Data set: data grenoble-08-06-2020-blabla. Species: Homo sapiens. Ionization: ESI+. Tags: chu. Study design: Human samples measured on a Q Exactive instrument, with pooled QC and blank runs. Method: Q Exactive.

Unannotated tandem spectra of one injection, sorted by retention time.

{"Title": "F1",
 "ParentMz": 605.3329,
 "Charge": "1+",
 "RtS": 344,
 "msms": [[357.1802, 100], [605.3323, 83], [164.0705, 14], [136.0754, 10], [225.1376, 5], [194.1172, 5], [480.2504, 4], [283.1443, 4], [211.1227, 3]]}

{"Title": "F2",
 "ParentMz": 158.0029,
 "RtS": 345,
 "msms": [[125.0026, 100], [97.0080, 40], [106.9922, 23], [148.0183, 11], [78.9976, 10], [120.0236, 4], [130.0078, 4], [112.1121, 3], [55.9352, 2], [130.0652, 2]]}

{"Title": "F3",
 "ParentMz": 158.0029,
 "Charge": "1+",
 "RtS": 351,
 "msms": [[125.0026, 100], [97.0080, 44], [106.9922, 25], [148.0184, 11], [78.9976, 10], [120.0237, 4], [130.0080, 4], [112.1122, 3], [158.0034, 2], [55.9351, 2]]}

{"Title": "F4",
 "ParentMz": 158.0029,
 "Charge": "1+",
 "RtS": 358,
 "msms": [[125.0026, 100], [97.0080, 43], [106.9922, 26], [148.0184, 12], [78.9976, 11], [120.0237, 4], [130.0081, 4], [112.1123, 3], [158.0030, 2], [130.0653, 2]]}

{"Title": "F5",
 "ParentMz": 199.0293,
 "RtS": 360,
 "msms": [[125.0026, 100], [158.0027, 43], [176.0133, 38], [106.9922, 33], [97.0080, 24], [74.0971, 20], [148.0184, 9], [78.9976, 7], [146.9613, 5], [100.0762, 5], [130.0080, 5], [128.9506, 4], [55.9352, 3], [158.9615, 3], [153.9558, 2]]}

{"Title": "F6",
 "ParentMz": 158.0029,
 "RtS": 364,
 "msms": [[125.0026, 100], [97.0080, 43], [106.9922, 26], [148.0182, 13], [78.9976, 11], [120.0237, 3], [130.0080, 3], [112.1123, 3], [55.9352, 2], [112.0758, 2], [130.0648, 2], [158.0029, 2]]}

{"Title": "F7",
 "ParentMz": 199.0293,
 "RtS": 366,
 "msms": [[125.0026, 100], [158.0027, 43], [176.0132, 38], [106.9922, 33], [97.0080, 23], [74.0970, 20], [148.0184, 10], [78.9976, 7], [100.0761, 5], [130.0078, 4], [128.9507, 4], [146.9612, 4], [55.9352, 3], [158.9607, 2], [199.0286, 2], [135.9454, 2]]}

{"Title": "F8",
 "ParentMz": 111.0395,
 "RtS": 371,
 "msms": [[88.0047, 100], [97.0100, 82], [87.0046, 28], [83.0608, 9], [67.0862, 8], [99.0139, 8], [68.0502, 8], [100.0114, 7], [106.0152, 5], [82.0531, 5], [78.9993, 4], [55.0549, 4], [96.0097, 3], [77.0135, 3], [83.0499, 3], [77.9993, 3], [56.9655, 3], [96.9469, 2], [96.9522, 2], [86.0187, 2]]}

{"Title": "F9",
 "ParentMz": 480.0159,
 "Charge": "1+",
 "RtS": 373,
 "msms": [[400.0588, 100], [184.0426, 100], [138.0549, 54], [304.0887, 54], [320.0836, 25], [480.0156, 16], [316.0886, 13], [185.0519, 11], [122.0602, 9], [153.0783, 8], [302.0731, 8], [292.0890, 5], [154.0318, 5], [169.0190, 5], [306.1040, 4], [335.1070, 4], [334.0988, 3], [152.0705, 3], [94.0655, 3], [198.0594, 3], [123.0680, 3], [317.0961, 3], [289.0652, 2], [366.0714, 2]]}

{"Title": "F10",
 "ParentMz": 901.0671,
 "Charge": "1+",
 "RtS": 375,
 "msms": [[501.9976, 100], [366.0711, 73], [304.0885, 20], [290.0896, 16], [901.0671, 12], [320.0833, 8], [358.0961, 8], [338.0908, 6], [206.0244, 6], [422.0540, 5], [122.0601, 4], [92.0499, 4], [335.1075, 3], [316.0883, 3], [185.0520, 3], [184.0424, 3], [152.0702, 3], [302.0720, 2], [543.0258, 2]]}

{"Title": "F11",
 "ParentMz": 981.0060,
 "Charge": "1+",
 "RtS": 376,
 "msms": [[366.0713, 100], [501.9980, 76], [981.0079, 44], [304.0885, 28], [290.0897, 25], [320.0836, 11], [358.0976, 10], [338.0899, 9], [206.0242, 8], [92.0499, 7], [184.0424, 6], [122.0597, 5], [96.9491, 5], [335.1076, 5], [293.0732, 5], [152.0708, 5], [185.0515, 4], [316.0894, 4], [318.0690, 3], [302.0732, 3], [120.0810, 3], [422.0422, 2], [961.4507, 2], [333.0913, 2], [543.0276, 2], [292.0893, 2]]}

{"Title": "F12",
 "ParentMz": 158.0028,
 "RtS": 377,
 "msms": [[125.0027, 100], [97.0081, 41], [106.9923, 24], [148.0184, 12], [78.9976, 11], [130.0078, 5], [120.0237, 4], [55.9352, 3], [112.1124, 3], [158.0033, 2]]}

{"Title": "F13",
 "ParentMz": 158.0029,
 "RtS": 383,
 "msms": [[125.0026, 100], [97.0080, 42], [106.9922, 25], [148.0184, 13], [78.9977, 11], [130.0080, 4], [112.1122, 4], [120.0238, 3], [55.9353, 2], [158.0031, 2]]}

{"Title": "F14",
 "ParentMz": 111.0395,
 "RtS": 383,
 "msms": [[88.0047, 100], [97.0099, 90], [87.0046, 27], [83.0610, 12], [99.0139, 8], [68.0503, 7], [106.0151, 6], [100.0122, 6], [82.0529, 4], [77.0133, 4], [78.9994, 4], [56.9655, 3], [55.0549, 3], [96.0096, 3], [77.9994, 3], [98.0074, 3], [93.0702, 2], [55.0186, 2], [57.9354, 2], [83.0496, 2]]}

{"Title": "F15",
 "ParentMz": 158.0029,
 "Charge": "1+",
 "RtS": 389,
 "msms": [[125.0026, 100], [97.0080, 39], [106.9923, 25], [148.0184, 13], [78.9976, 11], [120.0238, 4], [130.0080, 4], [55.9352, 3], [112.1124, 2], [130.0651, 2]]}

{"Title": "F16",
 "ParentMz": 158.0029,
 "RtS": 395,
 "msms": [[125.0026, 100], [97.0080, 44], [106.9923, 22], [148.0183, 12], [78.9976, 11], [120.0237, 5], [130.0080, 4], [112.1123, 3], [158.0029, 2], [55.9352, 2], [112.0761, 2]]}

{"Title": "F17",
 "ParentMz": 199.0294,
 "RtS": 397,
 "msms": [[125.0026, 100], [158.0027, 42], [176.0133, 39], [106.9922, 35], [97.0080, 25], [74.0971, 19], [148.0184, 10], [78.9976, 9], [128.9507, 7], [146.9611, 7], [55.9352, 5], [100.0761, 5], [130.0079, 4], [158.9610, 4], [153.9557, 3], [135.9450, 3], [176.9715, 2], [199.0291, 2]]}

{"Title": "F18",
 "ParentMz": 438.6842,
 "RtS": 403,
 "msms": [[351.1718, 100], [127.0355, 28], [70.0407, 22], [308.1355, 8], [69.0705, 3], [342.1663, 3], [148.0753, 3], [350.6675, 3], [203.0927, 3], [392.2070, 2], [141.0156, 2]]}

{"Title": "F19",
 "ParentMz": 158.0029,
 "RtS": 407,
 "msms": [[125.0026, 100], [97.0080, 42], [106.9922, 25], [148.0183, 13], [78.9976, 12], [130.0079, 5], [120.0236, 4], [112.1123, 3], [55.9352, 3], [130.0651, 2], [158.0032, 2]]}

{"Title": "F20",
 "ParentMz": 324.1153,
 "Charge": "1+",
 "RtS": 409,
 "msms": [[324.1150, 100], [127.0354, 82], [195.0615, 49], [70.0407, 39], [167.0666, 14], [255.0825, 10], [223.0559, 5], [141.0144, 5], [153.0506, 3], [177.0512, 3], [165.0508, 2], [241.0666, 2], [225.0715, 2], [193.0457, 2]]}

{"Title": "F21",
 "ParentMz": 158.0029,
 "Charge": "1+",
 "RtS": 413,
 "msms": [[125.0026, 100], [97.0080, 42], [106.9922, 25], [148.0183, 13], [78.9976, 10], [130.0079, 5], [120.0237, 4], [112.1123, 3], [55.9352, 2], [158.0029, 2]]}

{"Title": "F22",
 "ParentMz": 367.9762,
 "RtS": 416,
 "msms": [[189.9996, 100], [117.0574, 39], [188.0026, 30], [160.9731, 26], [191.9965, 21], [155.0308, 18], [85.0290, 17], [153.0340, 17], [367.9754, 12], [154.0228, 10], [152.0261, 10], [158.9759, 7], [162.9702, 6], [86.0324, 5], [118.0654, 4], [324.0018, 3], [81.0704, 3], [96.9494, 3], [60.0814, 3], [95.0858, 2], [349.9657, 2], [92.0499, 2], [67.0550, 2]]}

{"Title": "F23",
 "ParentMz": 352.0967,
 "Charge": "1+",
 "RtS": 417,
 "msms": [[269.0594, 100], [329.0805, 93], [287.0701, 49], [311.0697, 41], [225.0697, 29], [243.0804, 23], [342.6680, 17], [352.0956, 15], [127.0353, 14], [285.0910, 12], [70.0407, 11], [137.0958, 9], [343.1678, 6], [267.0807, 5], [199.0904, 3], [163.0745, 3], [72.0814, 3], [97.0078, 3], [93.0370, 3], [261.0917, 3], [128.0387, 3], [195.0929, 2], [181.0808, 2], [119.0859, 2]]}

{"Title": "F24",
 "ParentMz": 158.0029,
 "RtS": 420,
 "msms": [[125.0026, 100], [97.0080, 42], [106.9922, 25], [148.0183, 14], [78.9976, 11], [120.0237, 5], [130.0078, 5], [112.1122, 4], [55.9352, 3], [112.0760, 2]]}

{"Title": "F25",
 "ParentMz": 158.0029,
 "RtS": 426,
 "msms": [[125.0027, 100], [97.0081, 42], [106.9923, 24], [148.0184, 12], [78.9976, 11], [130.0081, 5], [120.0238, 4], [112.1124, 3], [55.9352, 3], [158.0032, 2], [130.0652, 2]]}

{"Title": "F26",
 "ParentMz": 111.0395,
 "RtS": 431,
 "msms": [[88.0047, 100], [97.0099, 90], [87.0045, 35], [99.0137, 10], [106.0150, 8], [68.0503, 7], [83.0611, 6], [100.0118, 5], [96.0098, 5], [78.9996, 5], [77.9993, 3], [90.0084, 3], [82.0530, 2], [77.0132, 2], [55.0550, 2], [98.0076, 2], [83.0498, 2], [56.9656, 2]]}

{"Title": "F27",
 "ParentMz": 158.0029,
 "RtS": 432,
 "msms": [[125.0026, 100], [97.0080, 43], [106.9922, 24], [148.0184, 14], [78.9976, 11], [130.0080, 5], [120.0236, 4], [112.1124, 4], [55.9351, 3], [158.0023, 2], [130.0651, 2]]}

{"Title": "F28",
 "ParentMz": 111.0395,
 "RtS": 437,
 "msms": [[88.0047, 100], [97.0099, 79], [87.0045, 48], [99.0138, 12], [77.9993, 6], [100.0112, 6], [96.0097, 6], [106.0152, 5], [83.0610, 4], [68.0501, 4], [55.0550, 3], [78.9995, 3], [83.0498, 2]]}

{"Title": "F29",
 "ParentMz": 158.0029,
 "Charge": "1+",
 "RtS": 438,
 "msms": [[125.0026, 100], [97.0080, 43], [106.9922, 25], [148.0183, 15], [78.9976, 11], [120.0237, 5], [130.0080, 5], [112.1123, 3], [55.9352, 3], [146.9612, 2], [158.0026, 2]]}

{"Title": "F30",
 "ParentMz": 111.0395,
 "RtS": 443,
 "msms": [[88.0047, 100], [97.0099, 89], [87.0045, 44], [99.0141, 13], [96.0097, 8], [106.0153, 6], [100.0118, 6], [83.0608, 6], [68.0502, 5], [78.9996, 5], [89.0023, 4], [82.0531, 3], [98.0075, 3], [77.9993, 3], [72.9375, 2]]}

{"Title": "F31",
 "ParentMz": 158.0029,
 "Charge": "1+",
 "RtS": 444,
 "msms": [[125.0026, 100], [97.0080, 43], [106.9922, 25], [148.0183, 14], [78.9976, 12], [130.0080, 5], [120.0235, 4], [55.9352, 3], [112.1124, 3]]}

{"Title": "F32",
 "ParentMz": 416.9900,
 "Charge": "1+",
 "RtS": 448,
 "msms": [[416.9896, 100], [158.9762, 79], [160.9731, 78], [69.0454, 11]]}

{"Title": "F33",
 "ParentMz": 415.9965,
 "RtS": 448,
 "msms": [[158.9762, 100], [415.9958, 92], [159.9795, 58], [69.0454, 9], [84.0813, 3]]}

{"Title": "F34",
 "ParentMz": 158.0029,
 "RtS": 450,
 "msms": [[125.0026, 100], [97.0080, 41], [106.9922, 24], [148.0184, 15], [78.9976, 9], [120.0237, 5], [130.0078, 4], [112.1125, 3], [55.9352, 3], [158.0027, 2], [112.0762, 2]]}

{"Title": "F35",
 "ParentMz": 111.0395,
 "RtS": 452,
 "msms": [[88.0047, 100], [97.0099, 88], [87.0046, 43], [99.0142, 11], [106.0150, 6], [96.0096, 6], [100.0116, 5], [68.0500, 5], [83.0608, 4], [78.9995, 4], [82.0532, 3], [98.0076, 3], [77.9992, 3], [72.9376, 3], [56.9655, 2]]}

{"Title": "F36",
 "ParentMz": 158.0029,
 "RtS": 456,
 "msms": [[125.0026, 100], [97.0080, 43], [106.9923, 24], [148.0184, 15], [78.9977, 10], [120.0237, 5], [130.0081, 5], [112.1123, 3], [55.9352, 3], [158.0025, 2]]}

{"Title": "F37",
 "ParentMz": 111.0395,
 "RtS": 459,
 "msms": [[88.0047, 100], [97.0100, 88], [87.0046, 55], [99.0139, 14], [96.0098, 6], [106.0151, 5], [100.0119, 5], [78.9995, 4], [83.0608, 4], [77.9993, 4], [68.0502, 4], [89.0023, 2], [55.0549, 2], [98.0066, 2]]}

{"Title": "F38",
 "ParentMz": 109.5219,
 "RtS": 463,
 "msms": [[87.0046, 100], [96.0098, 15], [86.0069, 7], [77.9993, 7], [72.9377, 3]]}

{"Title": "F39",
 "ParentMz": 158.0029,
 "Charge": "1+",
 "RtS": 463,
 "msms": [[125.0026, 100], [97.0080, 44], [102.0917, 28], [106.9922, 25], [148.0184, 15], [78.9977, 13], [57.0707, 12], [130.0079, 6], [120.0239, 5], [112.1124, 4], [55.9353, 4], [158.0029, 3], [112.0760, 2]]}

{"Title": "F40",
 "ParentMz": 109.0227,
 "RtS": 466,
 "msms": [[86.0069, 100], [87.0045, 37], [95.0122, 16], [98.0140, 11], [77.0017, 10], [67.0549, 7], [96.0096, 6], [109.0224, 6], [74.9983, 5], [81.0704, 4], [77.9994, 4], [70.9425, 2]]}

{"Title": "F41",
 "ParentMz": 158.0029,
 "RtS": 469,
 "msms": [[125.0026, 100], [97.0080, 44], [106.9922, 26], [148.0183, 14], [78.9976, 10], [130.0080, 5], [120.0238, 5], [55.9352, 4], [112.1123, 4], [146.9611, 3], [102.0915, 2], [112.0761, 2], [128.9510, 2]]}

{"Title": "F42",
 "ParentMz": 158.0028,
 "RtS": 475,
 "msms": [[125.0026, 100], [97.0080, 42], [106.9922, 25], [148.0183, 14], [78.9976, 12], [130.0079, 5], [120.0238, 5], [112.1123, 4], [55.9351, 4]]}

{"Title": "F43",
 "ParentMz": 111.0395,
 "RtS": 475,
 "msms": [[88.0047, 100], [97.0099, 81], [87.0046, 76], [99.0138, 17], [96.0097, 12], [106.0150, 6], [96.9520, 6], [78.9995, 4], [77.9993, 3], [100.0117, 3], [83.0608, 3], [68.0500, 3], [96.9454, 3], [89.0024, 2]]}

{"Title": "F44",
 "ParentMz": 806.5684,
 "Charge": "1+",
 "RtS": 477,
 "msms": [[184.0732, 100], [806.5665, 66], [86.0970, 43], [124.9999, 25], [60.0815, 9], [71.0737, 5], [98.9845, 3], [146.9817, 3], [104.1074, 2]]}

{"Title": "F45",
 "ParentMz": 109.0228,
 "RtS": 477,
 "msms": [[86.0069, 100], [87.0046, 35], [95.0121, 14], [98.0139, 12], [77.0016, 8], [67.0550, 6], [109.0227, 6], [74.9982, 5], [96.0099, 5], [81.0704, 2], [77.9993, 2]]}

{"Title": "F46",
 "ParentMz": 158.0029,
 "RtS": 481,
 "msms": [[125.0026, 100], [97.0080, 43], [106.9922, 26], [148.0184, 14], [78.9976, 12], [130.0079, 6], [120.0237, 5], [112.1123, 4], [55.9352, 3], [146.9610, 2], [158.0031, 2], [128.9506, 2]]}

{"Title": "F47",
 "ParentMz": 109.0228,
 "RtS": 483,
 "msms": [[86.0069, 100], [87.0046, 43], [95.0121, 16], [98.0139, 11], [77.0016, 7], [109.0227, 6], [67.0550, 5], [96.0097, 5], [74.9982, 5], [77.9992, 4], [81.0704, 2], [70.9425, 2]]}

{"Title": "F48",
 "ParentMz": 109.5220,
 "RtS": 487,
 "msms": [[87.0046, 100], [96.0097, 13], [77.9993, 7], [86.0069, 6]]}

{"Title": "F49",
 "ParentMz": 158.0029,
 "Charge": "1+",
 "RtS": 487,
 "msms": [[125.0026, 100], [97.0080, 40], [106.9922, 27], [148.0183, 14], [78.9976, 11], [130.0079, 6], [120.0237, 4], [55.9352, 4], [112.1122, 3], [158.0032, 2]]}

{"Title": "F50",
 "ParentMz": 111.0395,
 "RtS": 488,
 "msms": [[88.0047, 100], [97.0099, 96], [87.0045, 65], [99.0136, 19], [106.0148, 9], [96.0098, 9], [100.0110, 7], [77.9994, 7], [83.0610, 4], [78.9995, 3], [89.0022, 3], [96.9475, 2], [90.0083, 2], [72.9378, 2]]}

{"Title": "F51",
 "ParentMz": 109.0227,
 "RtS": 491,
 "msms": [[86.0069, 100], [87.0045, 42], [95.0121, 13], [98.0137, 11], [77.0017, 9], [67.0549, 7], [109.0227, 6], [96.0097, 6], [74.9982, 6], [96.9492, 3], [81.0705, 3], [77.9993, 3]]}
